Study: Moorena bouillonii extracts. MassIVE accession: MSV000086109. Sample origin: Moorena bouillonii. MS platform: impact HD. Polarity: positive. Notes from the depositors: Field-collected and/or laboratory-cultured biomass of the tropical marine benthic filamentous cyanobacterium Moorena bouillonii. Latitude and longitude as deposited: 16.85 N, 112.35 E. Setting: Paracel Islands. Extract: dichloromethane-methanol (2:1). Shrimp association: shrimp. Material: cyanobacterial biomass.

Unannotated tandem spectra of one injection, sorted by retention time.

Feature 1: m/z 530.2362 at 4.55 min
102.0622(7.8)
144.0782(7.2)
162.0909(23.9)
360.2819(10.0)
396.2606(26.0)
398.2578(7.1)
424.2569(10.5)
432.2378(100.0)
433.2418(27.1)
434.2350(59.8)
435.2390(15.3)
436.2332(9.6)
460.2339(40.7)
461.2378(11.3)
462.2308(25.1)
463.2349(6.9)
468.2153(29.8)
469.2184(7.2)
470.2129(24.8)
472.2106(8.9)
496.2114(10.7)
498.2095(9.2)

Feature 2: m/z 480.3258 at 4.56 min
130.0611(33.4)
148.0734(22.8)
153.0293(55.4)
156.0799(15.5)
164.0461(34.3)
180.0800(25.3)
186.0932(14.5)
198.0939(26.3)
208.0764(26.0)
280.1025(33.4)
309.2014(10.9)
327.2110(22.9)
345.2223(23.3)
380.3087(100.0)
381.3120(24.8)
396.2603(20.3)
398.2757(32.3)
398.3193(14.6)
412.2552(33.0)
414.2525(12.4)
440.2662(25.4)
441.2708(16.5)

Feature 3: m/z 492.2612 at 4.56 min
95.0556(4.7)
107.0568(4.6)
144.0784(6.9)
156.0795(5.7)
162.0902(21.3)
331.1476(5.9)
360.2804(6.0)
362.2974(11.1)
396.2601(100.0)
397.2628(25.7)
398.2609(29.7)
399.2639(6.1)
424.2555(39.9)
425.2583(10.2)
426.2599(12.6)
432.2371(39.8)
433.2404(11.7)
434.2371(26.5)
435.2403(5.2)
460.2332(17.5)
461.2363(6.6)
462.2306(13.9)

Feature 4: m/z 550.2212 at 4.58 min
360.2817(18.5)
361.2843(4.5)
396.2596(31.3)
397.2636(8.4)
398.2581(8.6)
432.2379(100.0)
433.2409(25.7)
434.2350(54.8)
435.2384(10.3)
436.2332(4.2)
442.2875(11.5)
468.2152(5.1)
470.2131(4.3)
478.2646(9.5)
514.2424(29.9)
515.2468(8.0)
516.2411(17.7)

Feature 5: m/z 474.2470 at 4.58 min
402.2898(6.0)
438.2694(100.0)
439.2735(23.3)
440.2678(30.5)
441.2706(3.1)
474.2469(17.5)

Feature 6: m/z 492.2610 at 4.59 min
102.0624(7.9)
144.0781(7.2)
162.0908(22.9)
362.2975(100.0)
363.3011(19.8)
390.2932(41.7)
391.2979(8.5)
396.2601(32.1)
397.2643(8.7)
398.2745(89.9)
399.2767(17.6)
400.2722(12.0)
424.2555(13.1)
426.2703(39.4)
427.2733(7.1)
428.2695(6.3)
432.2371(13.6)
434.2520(33.8)
436.2509(9.9)
458.2998(6.0)
460.2333(6.4)
462.2481(11.8)

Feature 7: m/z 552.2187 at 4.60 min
360.2820(20.1)
361.2855(5.2)
396.2596(33.0)
397.2633(8.2)
398.2577(9.4)
432.2378(100.0)
433.2413(26.0)
434.2354(61.9)
435.2389(15.0)
436.2339(8.8)
442.2876(12.0)
443.2898(3.1)
468.2153(4.4)
470.2131(3.8)
478.2650(9.1)
514.2432(27.9)
515.2461(6.9)
516.2407(16.5)
517.2433(4.4)

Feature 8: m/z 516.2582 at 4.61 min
362.2974(100.0)
363.3008(26.0)
396.2591(3.7)
398.2753(41.4)
399.2786(10.8)
400.2736(11.7)
444.3036(44.6)
445.3064(10.8)
480.2807(10.0)

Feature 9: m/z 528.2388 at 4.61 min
102.0622(9.5)
144.0779(5.4)
162.0906(26.5)
360.2825(9.5)
396.2606(35.3)
397.2632(8.3)
398.2577(10.3)
416.3069(6.1)
424.2562(14.8)
432.2382(100.0)
433.2415(24.7)
434.2356(57.2)
435.2394(10.4)
460.2332(40.2)
461.2361(11.7)
462.2314(24.7)
468.2151(32.2)
469.2194(8.7)
470.2137(27.1)
496.2098(12.4)
498.2091(9.2)
528.2395(5.9)

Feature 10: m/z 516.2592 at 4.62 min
362.2975(87.3)
363.3011(21.4)
398.2757(100.0)
399.2791(25.9)
400.2737(29.4)
401.2762(5.4)
444.3035(32.7)
445.3073(8.0)
480.2810(21.1)
481.2841(5.5)
482.2791(6.4)

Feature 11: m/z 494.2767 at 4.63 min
102.0624(5.6)
144.0781(3.7)
162.0908(16.1)
362.2975(41.7)
363.3011(10.1)
390.2937(17.6)
391.2968(4.3)
398.2757(100.0)
399.2789(26.5)
400.2737(29.8)
401.2764(4.8)
426.2715(41.4)
427.2751(11.0)
428.2697(12.3)
434.2533(22.9)
435.2566(6.3)
436.2510(15.7)
458.2988(4.7)
462.2489(9.2)
464.2469(5.7)
494.2764(5.1)

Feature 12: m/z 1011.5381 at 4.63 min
362.2973(4.7)
398.2756(17.6)
399.2792(4.6)
400.2735(5.5)
444.3040(32.9)
445.3073(8.5)
480.2815(100.0)
481.2851(26.7)
482.2795(30.4)
483.2821(7.6)
516.2589(43.6)
517.2623(11.9)
518.2565(25.9)
519.2596(6.5)
520.2553(4.0)

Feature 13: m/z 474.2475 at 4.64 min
398.2785(4.7)
402.2922(5.3)
438.2695(100.0)
439.2717(21.4)
440.2677(32.1)
441.2711(4.0)
474.2464(19.3)

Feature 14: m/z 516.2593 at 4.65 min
362.2979(21.8)
363.3010(5.4)
398.2760(100.0)
399.2795(26.0)
400.2738(28.6)
401.2765(5.2)
444.3036(7.6)
480.2815(21.4)
481.2847(5.5)
482.2793(6.2)

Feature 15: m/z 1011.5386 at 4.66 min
398.2760(20.8)
399.2794(5.4)
400.2740(6.4)
444.3040(10.2)
480.2819(100.0)
481.2853(26.6)
482.2799(31.3)
483.2824(7.6)
516.2593(38.1)
517.2626(10.2)
518.2568(22.9)
519.2598(5.8)
520.2554(3.6)

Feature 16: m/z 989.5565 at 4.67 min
162.0909(12.4)
398.2761(25.1)
399.2798(6.2)
400.2742(7.8)
426.2723(10.5)
434.2540(100.0)
435.2574(25.3)
436.2515(58.9)
437.2549(14.0)
438.2496(8.6)
458.2995(12.1)
460.2980(3.8)
462.2498(37.3)
463.2535(9.4)
464.2476(22.1)
465.2505(5.9)
466.2461(3.5)
494.2769(62.7)
495.2803(17.2)
496.2744(37.2)
497.2773(9.6)
498.2732(5.6)

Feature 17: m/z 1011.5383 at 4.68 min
398.2758(23.8)
399.2791(5.8)
400.2735(7.3)
444.3040(4.2)
480.2816(100.0)
481.2849(28.7)
482.2797(33.3)
483.2823(8.1)
516.2587(37.4)
517.2619(10.3)
518.2564(22.7)
519.2593(5.8)
520.2548(3.3)

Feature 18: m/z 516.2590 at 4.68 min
362.2975(9.5)
398.2756(100.0)
399.2790(25.6)
400.2734(29.1)
401.2763(5.2)
480.2812(21.3)
481.2844(5.5)
482.2793(6.4)

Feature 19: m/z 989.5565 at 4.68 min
162.0907(12.9)
398.2757(25.0)
399.2792(6.3)
400.2735(7.6)
426.2720(10.4)
434.2536(100.0)
435.2571(25.3)
436.2513(59.2)
437.2546(13.7)
438.2499(8.1)
458.2990(12.5)
459.3021(3.5)
460.2970(3.9)
462.2495(37.8)
463.2528(9.7)
464.2471(22.5)
465.2503(5.5)
494.2766(62.5)
495.2798(16.7)
496.2743(37.3)
497.2771(9.5)
498.2728(5.4)

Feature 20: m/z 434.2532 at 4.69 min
362.2978(10.8)
396.2053(6.2)
398.2756(100.0)
399.2786(24.0)
400.2736(27.2)
401.2767(4.4)
434.2530(13.7)

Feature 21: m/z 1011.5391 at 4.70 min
398.2761(26.1)
399.2794(6.5)
400.2739(8.2)
444.3040(3.2)
480.2822(100.0)
481.2853(31.4)
482.2800(36.6)
483.2826(8.8)
516.2593(39.8)
517.2626(11.0)
518.2569(24.8)
519.2596(6.2)
520.2549(3.5)

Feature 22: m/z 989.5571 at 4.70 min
162.0906(13.4)
398.2758(26.4)
399.2791(6.5)
400.2738(7.9)
426.2718(11.1)
428.2698(3.5)
434.2537(100.0)
435.2571(25.1)
436.2513(60.1)
437.2545(14.1)
438.2497(8.2)
458.2990(12.6)
460.2971(3.9)
462.2497(38.7)
463.2527(9.9)
464.2471(23.0)
465.2501(5.5)
494.2766(63.1)
495.2799(17.0)
496.2742(37.3)
497.2774(9.7)
498.2727(5.5)

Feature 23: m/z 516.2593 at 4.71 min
362.2974(8.5)
398.2759(100.0)
399.2791(25.2)
400.2737(29.0)
401.2766(5.0)
480.2813(20.9)
481.2848(5.2)
482.2795(6.1)

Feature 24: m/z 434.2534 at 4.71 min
362.2981(10.5)
398.2757(100.0)
399.2791(25.5)
400.2736(28.2)
401.2767(4.4)
434.2536(12.9)

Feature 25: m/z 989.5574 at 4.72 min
162.0908(14.0)
398.2761(28.0)
399.2794(7.0)
400.2740(8.6)
426.2723(11.7)
428.2703(3.7)
434.2540(100.0)
435.2574(25.0)
436.2516(60.3)
437.2548(13.7)
438.2502(8.3)
458.2993(12.4)
460.2972(4.1)
462.2498(38.4)
463.2534(10.0)
464.2473(23.0)
465.2506(5.6)
494.2770(60.4)
495.2803(16.3)
496.2746(36.4)
497.2776(9.2)
498.2729(5.4)

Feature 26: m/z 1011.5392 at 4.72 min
398.2760(25.8)
399.2791(6.4)
400.2740(7.9)
480.2821(100.0)
481.2852(30.4)
482.2800(36.0)
483.2827(8.7)
516.2594(38.9)
517.2628(10.5)
518.2570(23.9)
519.2600(6.0)
520.2553(3.4)

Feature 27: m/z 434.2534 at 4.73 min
362.2981(10.0)
396.2062(6.1)
398.2761(100.0)
399.2796(26.3)
400.2740(28.5)
401.2762(4.3)
434.2535(12.3)

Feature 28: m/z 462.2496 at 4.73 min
390.2944(7.0)
400.2728(5.3)
426.2716(100.0)
427.2754(26.0)
428.2701(29.2)
429.2726(5.7)
462.2502(13.7)

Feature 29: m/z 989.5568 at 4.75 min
162.0908(13.6)
398.2759(27.6)
399.2793(7.1)
400.2738(8.4)
426.2719(11.5)
428.2704(3.6)
434.2539(100.0)
435.2572(25.4)
436.2515(60.3)
437.2549(13.7)
438.2498(8.4)
458.2993(12.5)
460.2970(3.8)
462.2499(38.1)
463.2533(9.9)
464.2475(22.8)
465.2505(5.5)
494.2770(61.0)
495.2804(16.4)
496.2745(37.5)
497.2775(9.3)
498.2729(5.3)

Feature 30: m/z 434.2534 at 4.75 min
362.2975(10.0)
396.2054(4.1)
398.2757(100.0)
399.2791(26.1)
400.2740(28.4)
401.2766(4.9)
434.2535(14.5)

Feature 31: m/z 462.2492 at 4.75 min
390.2939(7.1)
400.2736(5.1)
426.2717(100.0)
427.2751(25.6)
428.2696(29.5)
429.2730(5.4)
462.2491(14.1)

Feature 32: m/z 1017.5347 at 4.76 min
398.2761(20.9)
399.2795(9.9)
400.2741(25.0)
401.2768(8.9)
480.2820(72.8)
481.2854(40.1)
482.2801(100.0)
483.2829(39.7)
484.2854(8.3)
516.2597(8.7)
517.2630(6.3)
518.2569(40.3)
519.2601(19.0)
520.2554(21.2)
521.2584(6.9)

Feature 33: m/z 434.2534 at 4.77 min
362.2975(10.3)
398.2756(100.0)
399.2791(25.6)
400.2737(29.9)
401.2762(4.7)
434.2531(12.0)

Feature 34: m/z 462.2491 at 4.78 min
390.2936(6.5)
399.2786(3.1)
400.2726(5.8)
426.2719(100.0)
427.2754(27.8)
428.2697(32.2)
429.2727(4.8)
462.2486(14.7)

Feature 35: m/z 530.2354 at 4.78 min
102.0623(7.5)
162.0908(23.1)
396.2604(23.0)
398.2588(7.3)
424.2562(9.2)
432.2382(100.0)
433.2414(26.7)
434.2360(61.5)
435.2390(15.2)
436.2338(8.9)
460.2340(41.9)
461.2375(10.8)
462.2313(26.8)
463.2345(6.9)
468.2160(27.6)
469.2188(7.3)
470.2130(25.7)
471.2161(6.7)
472.2103(8.1)
496.2117(12.3)
498.2095(9.8)
528.2388(7.1)

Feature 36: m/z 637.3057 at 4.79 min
147.0936(6.5)
239.0314(3.7)
337.0151(27.0)
338.0173(3.6)
393.0802(34.4)
394.0827(6.2)
469.1152(6.9)
525.1785(39.4)
526.1830(11.5)
581.2419(100.0)
582.2460(32.4)
583.2502(6.1)
637.3057(30.9)

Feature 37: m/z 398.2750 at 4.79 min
81.0398(1.2)
98.0292(2.0)
105.0421(1.2)
109.0366(1.7)
109.0716(1.9)
113.0568(1.2)
123.0904(1.2)
133.0784(1.3)
143.0712(2.5)
144.0760(2.2)
147.0943(1.7)
156.0793(2.7)
156.1171(1.6)
169.0322(1.2)
182.1041(1.3)
243.0500(1.3)
346.2502(2.4)
362.2968(26.8)
363.3033(6.8)
396.2574(1.9)
396.3473(1.7)
398.2760(100.0)

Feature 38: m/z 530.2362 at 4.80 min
102.0625(7.8)
162.0908(21.3)
396.2603(26.3)
397.2636(7.0)
398.2585(8.4)
424.2566(10.6)
432.2381(100.0)
433.2416(25.8)
434.2357(61.2)
435.2388(15.2)
436.2339(9.2)
460.2339(41.5)
461.2372(10.9)
462.2316(25.5)
463.2345(6.9)
468.2155(24.1)
469.2193(5.9)
470.2126(22.1)
471.2163(5.5)
472.2104(7.1)
496.2116(9.7)
498.2092(8.7)

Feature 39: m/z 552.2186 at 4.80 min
396.2600(39.8)
397.2637(10.5)
398.2583(12.0)
432.2381(100.0)
433.2419(26.2)
434.2356(61.4)
435.2388(15.1)
436.2337(9.1)
478.2658(14.5)
479.2692(3.7)
480.2644(4.9)
514.2433(29.3)
515.2466(7.3)
516.2410(18.4)
517.2438(4.8)
518.2402(3.2)

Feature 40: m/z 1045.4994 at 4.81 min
398.2761(21.0)
399.2791(5.2)
400.2743(6.8)
432.2377(12.7)
433.2415(3.0)
434.2389(7.4)
478.2659(6.3)
480.2812(100.0)
481.2851(26.9)
482.2795(30.2)
483.2821(7.5)
514.2439(56.5)
515.2471(15.4)
516.2498(54.1)
517.2551(13.9)
518.2545(21.4)
519.2579(5.9)
550.2208(20.0)
551.2244(5.4)
552.2182(17.1)
553.2215(4.6)
554.2167(5.0)

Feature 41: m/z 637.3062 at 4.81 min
147.0934(6.6)
239.0320(4.1)
337.0145(29.4)
338.0176(3.6)
393.0798(34.9)
394.0839(6.9)
469.1138(7.8)
525.1779(39.4)
526.1816(11.9)
581.2417(100.0)
582.2453(35.0)
583.2484(6.2)
637.3057(30.2)

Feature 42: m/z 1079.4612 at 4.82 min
432.2383(18.3)
433.2422(4.7)
434.2358(11.0)
478.2660(9.0)
514.2439(100.0)
515.2471(25.8)
516.2415(58.0)
517.2446(13.6)
518.2403(8.1)
550.2210(40.8)
551.2242(10.7)
552.2186(35.4)
553.2215(8.9)
554.2161(9.6)

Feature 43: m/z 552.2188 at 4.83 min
396.2600(39.3)
397.2638(10.1)
398.2578(11.7)
432.2380(100.0)
433.2416(25.0)
434.2356(59.8)
435.2390(15.3)
436.2340(8.7)
478.2657(14.2)
479.2684(3.9)
480.2636(4.7)
514.2433(29.0)
515.2464(7.4)
516.2408(18.0)
517.2441(4.6)
518.2384(3.0)

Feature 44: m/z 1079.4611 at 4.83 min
432.2382(19.0)
433.2415(4.7)
434.2358(11.0)
478.2663(9.1)
514.2438(100.0)
515.2471(25.8)
516.2413(58.3)
517.2445(13.5)
518.2395(7.9)
550.2208(40.4)
551.2241(11.1)
552.2182(36.1)
553.2215(9.0)
554.2160(9.1)

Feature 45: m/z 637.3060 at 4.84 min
147.0938(7.6)
239.0313(4.4)
337.0147(34.0)
338.0191(4.0)
393.0792(35.6)
394.0839(6.6)
469.1129(8.5)
525.1779(43.3)
526.1808(13.0)
581.2420(100.0)
582.2448(33.0)
583.2468(6.1)
637.3047(27.7)

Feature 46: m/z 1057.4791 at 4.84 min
162.0907(16.1)
432.2381(22.0)
434.2360(12.3)
460.2333(8.9)
462.2314(5.0)
468.2159(100.0)
469.2194(24.1)
470.2134(86.2)
471.2167(19.8)
472.2107(22.2)
492.2613(10.3)
494.2589(6.2)
496.2115(36.5)
497.2150(10.0)
498.2087(32.8)
499.2122(8.1)
500.2066(9.1)
528.2386(60.2)
529.2422(16.9)
530.2361(52.7)
531.2390(13.4)
532.2336(14.2)

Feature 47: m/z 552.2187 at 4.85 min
396.2602(38.5)
397.2634(10.1)
398.2580(12.3)
432.2381(100.0)
433.2416(25.3)
434.2357(60.1)
435.2394(14.6)
436.2339(8.8)
478.2657(13.8)
479.2694(3.8)
480.2635(4.7)
514.2433(28.6)
515.2466(7.5)
516.2408(18.2)
517.2441(4.4)

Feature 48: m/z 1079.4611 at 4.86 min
432.2386(19.2)
433.2421(4.7)
434.2360(10.7)
478.2666(8.9)
514.2441(100.0)
515.2475(25.5)
516.2418(58.2)
517.2446(13.3)
518.2400(8.0)
550.2214(41.1)
551.2247(11.1)
552.2189(35.7)
553.2216(8.6)
554.2166(9.5)

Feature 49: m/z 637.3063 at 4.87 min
147.0934(7.6)
239.0318(4.4)
337.0148(32.7)
338.0170(3.9)
393.0797(36.9)
394.0830(6.0)
469.1140(8.3)
525.1780(40.4)
526.1818(11.5)
581.2415(100.0)
582.2448(34.9)
583.2480(6.5)
637.3058(28.3)

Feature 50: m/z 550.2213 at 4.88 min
396.2603(38.3)
397.2636(9.7)
398.2576(9.9)
432.2383(100.0)
433.2417(26.0)
434.2357(54.7)
435.2393(10.4)
436.2344(4.5)
478.2659(14.1)
479.2690(3.5)
480.2642(3.8)
514.2435(30.0)
515.2466(7.8)
516.2411(17.0)

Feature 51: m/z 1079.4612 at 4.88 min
432.2384(19.4)
433.2424(4.8)
434.2360(11.1)
478.2663(9.2)
514.2440(100.0)
515.2471(25.9)
516.2416(59.2)
517.2448(13.7)
518.2397(8.3)
550.2212(40.7)
551.2244(11.3)
552.2187(35.3)
553.2214(9.1)
554.2161(9.1)

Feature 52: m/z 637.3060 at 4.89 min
147.0935(6.5)
239.0322(6.0)
337.0139(39.6)
338.0168(5.7)
393.0801(42.3)
394.0828(6.5)
469.1148(9.0)
525.1778(41.6)
526.1805(11.5)
581.2427(100.0)
582.2451(30.4)
583.2543(6.4)
637.3050(26.5)

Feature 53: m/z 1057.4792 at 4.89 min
162.0909(17.7)
432.2383(23.4)
434.2357(13.5)
460.2348(9.8)
468.2158(100.0)
469.2192(25.7)
470.2133(88.0)
471.2167(20.4)
472.2108(22.5)
492.2608(11.3)
494.2590(6.8)
496.2115(37.6)
497.2156(10.1)
498.2089(33.5)
499.2129(7.8)
500.2065(9.0)
528.2384(60.3)
529.2424(16.1)
529.3954(10.1)
530.2360(54.2)
531.2394(13.6)
532.2335(14.0)

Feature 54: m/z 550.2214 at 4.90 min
396.2602(38.2)
397.2637(9.5)
398.2580(10.0)
432.2382(100.0)
433.2415(25.9)
434.2358(55.8)
435.2390(10.2)
436.2339(4.6)
478.2660(13.5)
479.2693(3.6)
480.2636(3.9)
514.2435(29.4)
515.2465(7.2)
516.2411(16.5)

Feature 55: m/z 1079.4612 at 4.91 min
432.2383(19.3)
433.2418(4.7)
434.2358(11.5)
478.2665(9.3)
514.2440(100.0)
515.2472(25.7)
516.2415(58.5)
517.2447(13.5)
518.2403(8.3)
550.2211(39.0)
551.2246(10.6)
552.2186(34.3)
553.2214(8.4)
554.2164(9.1)

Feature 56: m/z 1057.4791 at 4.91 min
162.0908(18.0)
432.2385(23.8)
434.2358(13.9)
460.2344(9.8)
468.2162(100.0)
469.2195(23.9)
470.2135(85.6)
471.2169(19.6)
472.2113(23.0)
492.2614(10.6)
494.2587(6.0)
496.2114(37.1)
497.2155(9.6)
498.2093(32.0)
499.2125(8.2)
500.2070(9.5)
528.2391(56.8)
529.2418(15.2)
529.3948(6.4)
530.2364(49.3)
531.2396(12.0)
532.2340(13.4)

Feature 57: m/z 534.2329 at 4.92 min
102.0624(9.2)
162.0908(25.8)
396.2606(10.6)
397.2637(14.4)
398.2580(21.6)
399.2610(11.1)
426.2548(8.5)
433.2417(25.8)
434.2356(100.0)
435.2387(69.1)
436.2339(67.0)
437.2365(15.0)
461.2378(10.5)
462.2316(41.0)
463.2344(30.9)
464.2301(28.3)
471.2165(20.3)
472.2107(46.6)
473.2137(10.2)
499.2126(8.0)
500.2067(17.9)
532.2338(10.1)

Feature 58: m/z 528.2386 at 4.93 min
102.0623(7.1)
144.0781(4.6)
162.0908(18.1)
396.2605(27.7)
397.2638(7.1)
398.2585(7.7)
424.2563(11.2)
432.2382(100.0)
433.2415(25.9)
434.2358(55.2)
435.2392(10.3)
436.2345(4.2)
460.2342(40.7)
461.2378(10.9)
462.2317(22.2)
463.2354(4.3)
468.2156(20.0)
469.2189(5.3)
470.2133(17.9)
496.2113(7.9)
498.2088(7.5)
528.2385(3.8)

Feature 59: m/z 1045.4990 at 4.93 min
398.2736(4.2)
432.2387(19.9)
433.2415(5.1)
434.2507(25.9)
435.2533(6.3)
436.2505(15.3)
444.3026(5.2)
478.2656(8.3)
480.2800(15.2)
482.2835(4.8)
514.2437(92.3)
515.2474(24.3)
516.2526(100.0)
517.2554(27.0)
518.2554(47.5)
519.2595(12.2)
520.2551(7.6)
550.2207(32.9)
551.2250(7.6)
552.2181(28.6)
553.2206(7.8)
554.2168(7.9)

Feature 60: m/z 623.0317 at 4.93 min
269.9248(4.0)
287.9366(4.0)
289.9300(5.8)
331.9442(10.1)
351.9509(5.3)
353.9472(4.6)
393.9641(17.4)
413.9708(13.2)
415.9673(12.1)
455.9827(16.6)
457.9794(5.4)
475.9905(17.8)
477.9854(33.5)
478.9843(3.8)
540.0048(92.8)
541.0054(9.8)
558.0149(26.8)
623.0318(100.0)
